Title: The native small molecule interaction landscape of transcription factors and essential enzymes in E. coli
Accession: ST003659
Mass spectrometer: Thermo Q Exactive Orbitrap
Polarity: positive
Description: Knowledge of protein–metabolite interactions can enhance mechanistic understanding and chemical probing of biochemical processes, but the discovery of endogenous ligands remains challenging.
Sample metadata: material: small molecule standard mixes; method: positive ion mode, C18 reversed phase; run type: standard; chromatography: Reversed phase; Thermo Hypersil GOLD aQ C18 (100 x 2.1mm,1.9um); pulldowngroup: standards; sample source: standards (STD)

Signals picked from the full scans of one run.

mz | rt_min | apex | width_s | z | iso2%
370.083 | 3.23 | 7.3e4 | 5 | - | -
344.163 | 3.23 | 6.6e4 | 23 | - | -
180.080 | 3.23 | 5.7e4 | 10 | - | -
211.094 | 3.23 | 4.9e4 | 8 | - | -
321.045 | 3.23 | 4.6e4 | 5 | - | -
163.060 | 3.23 | 4.2e4 | 8 | - | -
215.678 | 3.23 | 4.2e4 | 10 | - | -
194.096 | 3.23 | 4.1e4 | 11 | - | -
380.327 | 3.23 | 3.1e4 | 37 | - | -
171.033 | 3.23 | 2.9e4 | 9 | - | -
199.943 | 3.23 | 2.3e4 | 8 | - | -
203.049 | 3.25 | 2.3e5 | 12 | 1 | 34
217.776 | 3.25 | 2.2e5 | 12 | - | -
360.967 | 3.25 | 7.7e4 | 4 | - | -
213.640 | 3.25 | 6.9e4 | 12 | - | -
201.034 | 3.25 | 6.7e4 | 11 | - | -
396.322 | 3.25 | 5.4e4 | 43 | - | -
425.826 | 3.25 | 2.9e4 | 11 | - | -
183.065 | 3.25 | 2.2e4 | 8 | - | -
164.984 | 3.26 | 3.3e5 | 143 | - | -
202.041 | 3.26 | 2.6e5 | 12 | 1 | 34
278.125 | 3.26 | 1.3e5 | 13 | - | -
605.142 | 3.26 | 9.0e4 | 7 | - | -
292.169 | 3.26 | 8.2e4 | 6 | - | -
368.784 | 3.26 | 7.2e4 | 62 | - | -
501.947 | 3.26 | 6.9e4 | 19 | - | -
245.046 | 3.26 | 5.7e4 | 9 | - | -
229.065 | 3.26 | 4.8e4 | 10 | - | -
195.103 | 3.26 | 3.6e4 | 15 | - | -
168.080 | 3.26 | 3.3e4 | 16 | - | -
180.843 | 3.26 | 2.8e4 | 45 | - | -
170.914 | 3.26 | 2.5e4 | 20 | - | -
173.059 | 3.26 | 2.3e4 | 7 | - | -
309.146 | 3.28 | 3.1e5 | 4 | - | -
163.039 | 3.28 | 9.8e4 | 9 | - | -
203.989 | 3.28 | 4.5e4 | 23 | - | -
342.206 | 3.29 | 3.1e5 | 4 | - | -
463.104 | 3.29 | 2.5e5 | 5 | - | -
373.132 | 3.29 | 1.8e5 | 5 | - | -
287.164 | 3.29 | 1.4e5 | 6 | - | -
